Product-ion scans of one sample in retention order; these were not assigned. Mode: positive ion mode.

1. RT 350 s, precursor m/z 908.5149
strong (>30%): 305.9784 908.5045
medium (5-30%): 87.0703 214.1539 283.0135 283.8388 324.8491 397.2361 446.7724 511.1288 561.8111 576.3835 577.4342 591.3040 601.4079 603.5341 603.5917 607.2473 650.6949 747.4240 757.3533 759.4695 809.5716 815.0497 905.5519 906.3629 906.5378 906.7002

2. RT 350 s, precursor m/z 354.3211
strong (>30%): 77.0059 313.2874 331.3023
medium (5-30%): 99.0602 103.0555 113.0779 117.0711 127.0910 131.0868 141.1060 147.0808 150.9238 205.8784 225.0569 242.8671 247.2245 251.2765 258.8604 279.1116 303.2773 314.2914 329.7893 332.3098 341.1949 349.3076 354.3200

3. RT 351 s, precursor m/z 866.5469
strong (>30%): 749.5013 808.5855 809.5779 866.5435
medium (5-30%): 184.0698 233.8662 262.0518 289.0590 428.1230 428.2138 455.3780 465.2231 469.2756 470.2610 529.3450 598.4763 625.5087 626.5253 750.5029 773.4447 782.5553 783.5634 807.6429 808.4053 810.5919 816.5572 852.5825 863.6043

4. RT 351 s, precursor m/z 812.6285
strong (>30%): 184.0717 808.5815 809.5861 810.5952
medium (5-30%): 146.9803 603.5372 625.5195 626.5163 749.5121 750.5145
weak (<5%): 124.9992 164.9960 185.0777 189.1266 281.0600 348.2982 465.2353 604.5415 605.5476 626.6226 627.5244 699.9045 751.5040 757.5128 808.4377 809.5095 809.6816 810.5058

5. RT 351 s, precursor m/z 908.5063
strong (>30%): 305.9793 908.5087
medium (5-30%): 213.9534 247.0929 281.9753 287.9800 303.9897 404.1052 443.1473 469.2700 475.3742 599.5392 603.5382 626.2438 626.5164 723.5202 773.4110 782.5719 798.0726 808.5900 823.5605 846.4898 850.9992 887.5203 889.5383 904.5401 906.5164 906.7332

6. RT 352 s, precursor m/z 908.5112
strong (>30%): 305.9808 908.5164
medium (5-30%): 138.9057 206.0486 208.8840 256.8208 268.2695 269.2177 283.0266 302.9964 306.9737 307.9890 329.2536 435.0655 447.2210 453.2840 505.1376 547.8690 624.5026 644.2897 747.8394 763.4693 782.5567 792.3845 808.5885 830.5098 894.0781 906.5787

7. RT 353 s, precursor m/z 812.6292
strong (>30%): 184.0719 808.5862 809.5863 810.5972
medium (5-30%): 146.9798 185.0747 603.5327 625.5155 626.5209 627.5263 749.5048 750.5074 751.5100
weak (<5%): 86.0959 124.9992 147.9834 184.0226 465.2347 502.3379 504.3467 524.3628 604.5420 628.5158 749.2510 752.5382 808.4768 808.7352 810.4844

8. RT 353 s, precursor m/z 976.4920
strong (>30%): 749.5028 808.5815 809.5949
medium (5-30%): 146.9790 184.0737 198.8628 317.9526 330.2456 504.3298 567.2330 625.5073 626.5174 720.7917 749.4553 750.5359 782.5846 792.4791 807.5762 809.7210 810.6033 812.5172 830.5513 854.9647 885.0518 908.5073 909.5492 944.5619 976.4824

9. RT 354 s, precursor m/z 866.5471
strong (>30%): 625.5188 749.5092 808.5806 809.5815 866.5415
medium (5-30%): 146.9804 184.0694 224.0206 273.9933 283.0149 293.9615 407.3352 420.8962 434.9062 437.2184 554.4274 602.5380 603.5311 605.0637 605.5447 723.5049 750.5239 767.3871 781.5348 808.8357 810.5920 811.5973 818.4484

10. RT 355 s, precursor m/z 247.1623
strong (>30%): 124.0861
medium (5-30%): 125.0886 148.0828 149.0882 206.1355 247.1620
weak (<5%): 118.9710 124.0622 126.0771 145.9613 163.9558 165.1030 189.1109 216.9937

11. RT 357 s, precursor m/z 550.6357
strong (>30%): 550.6312
medium (5-30%): 188.1124 247.0045 297.2480 537.4120
weak (<5%): 81.0721 268.3020 299.3481 299.9636 305.1322 381.2991 383.1600 385.2265 398.9087 467.4167 510.2428 515.4373 547.3608 548.1638 548.4467

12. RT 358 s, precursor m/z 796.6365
strong (>30%): 184.0722
medium (5-30%): 146.9780 782.5598 786.5911 786.6398 787.6027 794.6030
weak (<5%): 117.9579 136.9444 185.0778 200.8691 237.9422 242.8574 266.1441 353.8215 368.6670 449.2599 457.1797 578.5172 599.1564 599.5056 609.5174 666.1070 707.9431 723.4960 783.5599 788.6053 792.7519

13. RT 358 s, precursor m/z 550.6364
strong (>30%): 550.6292
weak (<5%): 184.8856 206.1605 208.0496 222.8736 247.1265 252.2627 257.2612 298.3470 302.8004 400.8364 401.3712 439.1930 449.7181 459.1408 474.6579 491.4305 494.9076 517.4431 531.2997 534.2849 542.8255 547.3028 547.3959 548.1187

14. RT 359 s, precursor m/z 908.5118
strong (>30%): 305.9799 908.5153
medium (5-30%): 221.9268 246.9047 256.8240 283.0147 283.9921 284.9896 289.9991 303.9749 305.9456 306.9662 307.9818 404.1853 547.7012 572.7456 604.5305 625.5242 646.3980 663.5244 723.4905 765.0569 793.6007 809.5811 822.5367 869.5177 905.9737 906.4985

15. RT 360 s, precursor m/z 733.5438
strong (>30%): 184.0712 733.5394
medium (5-30%): 185.0753 322.1047 339.2887 340.2942 341.1600 384.9611 392.2928 415.1476 730.5501 731.6146
weak (<5%): 184.8870 213.0326 401.7359 408.2247 416.7062 474.3048 503.1475 518.7910 521.7036 532.8266 543.1222 589.5325 615.0309 656.0745 691.9821 731.4610

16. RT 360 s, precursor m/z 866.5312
strong (>30%): 808.5865 809.5951
medium (5-30%): 146.9811 224.0289 251.1007 256.0252 286.9870 300.0973 351.2191 409.1647 421.2207 554.2308 559.5116 579.5276 602.5314 604.5473 625.5176 626.5105 729.1027 749.4995 750.5097 782.5588 799.5638 807.2344 810.6046 823.4279 862.6462 863.6250

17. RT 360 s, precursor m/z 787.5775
strong (>30%): 184.0720
medium (5-30%): 185.0754
weak (<5%): 124.9980

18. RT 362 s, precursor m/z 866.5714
strong (>30%): 749.5121 808.5880 809.5950
medium (5-30%): 184.0745 274.2612 342.7578 345.0024 403.3144 439.1177 465.2385 490.4475 493.8880 504.3485 559.5093 581.5010 625.5110 626.5266 694.9224 725.4788 732.7287 750.5103 759.4006 806.5638 808.3397 810.5876 811.5289 824.5942 859.6435

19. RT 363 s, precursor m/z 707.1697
strong (>30%): 707.1724
medium (5-30%): 181.0406 298.0828 299.0573 355.0891 357.0631 373.0991 429.0854 446.1292 525.8693 558.2335 610.7170 663.3812
weak (<5%): 175.1302 196.0202 207.1705 221.1143 283.0491 286.0102 313.2762 343.1712 356.0737 359.0286 431.0928 447.0691 607.4013 704.5613 705.2130

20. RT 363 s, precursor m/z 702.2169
strong (>30%): 355.0695 357.0654 371.0992 445.1208
medium (5-30%): 191.0030 191.2155 195.0977 223.0650 224.0615 225.0419 227.8641 281.0536 299.0536 341.0174 356.0744 359.0320 372.0966 373.0998 400.1888 429.0842 430.8096 431.0915 447.1087 559.5131 561.5128 597.4183 698.4388 699.8237

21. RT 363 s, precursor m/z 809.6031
strong (>30%): 184.0707 625.5150 749.5094
medium (5-30%): 146.9801 603.5334 604.5380 626.5151 627.5290 750.5093 751.5142
weak (<5%): 86.0980 124.9915 164.9914 175.1499 186.0775 350.1646 443.2510 465.2351 469.2632 481.2172 494.9617 502.3357 506.3670 605.4979 639.6050 779.0460 805.6198 807.6088

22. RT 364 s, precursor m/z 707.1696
strong (>30%): 707.1696
medium (5-30%): 447.1207
weak (<5%): 223.0593 224.0635 225.0381 227.0598 243.0752 287.0060 297.0812 299.0605 299.0864 300.0713 314.2824 341.0181 355.0669 356.0673 357.0655 358.0634 359.0247 359.0680 360.0221 371.1006 372.0957 373.1019 429.0846 431.0817 445.1264 703.5501

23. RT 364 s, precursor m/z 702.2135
strong (>30%): 223.0620 297.0816 355.0704 371.0993 372.1013 445.1253
medium (5-30%): 149.0429 167.0575 224.0657 225.0601 266.9933 268.9834 281.0507 285.0083 299.0626 300.0574 341.0128 356.0697 357.0736 358.0683 359.0304 373.0948 374.0980 429.0924 430.0891 431.0876 446.1152 447.1292

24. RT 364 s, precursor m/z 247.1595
strong (>30%): 124.0858
medium (5-30%): 80.9462 125.0832 148.0748 165.1124 213.8802 225.0466 230.8838

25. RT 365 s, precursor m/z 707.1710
strong (>30%): 707.1705
weak (<5%): 182.8049 223.0607 225.0594 227.0184 266.9999 267.0241 268.0134 287.0047 299.0773 300.0613 301.0540 341.0170 343.0148 355.0663 356.0728 357.0649 371.1080 372.0978 373.1050 391.3207 430.0883 431.0934 433.1499 445.1292 447.1163 449.1226 506.9025

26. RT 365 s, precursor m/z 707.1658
strong (>30%): 707.1655
medium (5-30%): 224.0658 297.0976 357.0705 373.0992 430.0942 445.1026 447.1147
weak (<5%): 184.0696 222.1021 225.0349 226.0593 239.0863 249.1071 264.8508 267.9970 299.0438 299.0788 304.1985 341.0094 356.0431 356.0719 428.7856 432.0713 445.1419 551.3375 703.4870 705.4584

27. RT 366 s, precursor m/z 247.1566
strong (>30%): 124.0859
medium (5-30%): 107.9652 125.0912 176.9796 206.1368
weak (<5%): 148.0851 189.1086 233.8529

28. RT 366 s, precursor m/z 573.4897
strong (>30%): 573.4951
medium (5-30%): 161.9675 312.3372 333.0203 367.1548 376.9670 400.7275 480.2392 490.9865 515.4415 517.4549 521.1262 525.4340 545.9936 548.6906 553.3818 570.2489

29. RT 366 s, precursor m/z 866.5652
strong (>30%): 750.5187 808.5774 809.6018
medium (5-30%): 113.0582 146.9802 184.0721 216.0968 243.0610 272.9667 309.1253 465.2331 465.3042 472.9668 502.3156 514.3597 559.5200 591.4484 603.5648 604.5396 625.5137 643.2917 679.2425 749.4976 749.5409 782.5551 810.5814 811.6091 816.5754

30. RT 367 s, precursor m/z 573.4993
strong (>30%): 573.4995
medium (5-30%): 123.0447 125.1328 143.8289 200.9734 223.0751 238.8608 253.1039 278.9123 286.8350 408.8904 412.0703 419.7432 508.3325 508.7701 548.9816 570.3802
weak (<5%): 153.9788 230.0384 312.9288 421.1768 442.0168 531.2719 558.3788 571.4028

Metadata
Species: Homo sapiens
MS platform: maXis
Dataset: DrugMetabolism
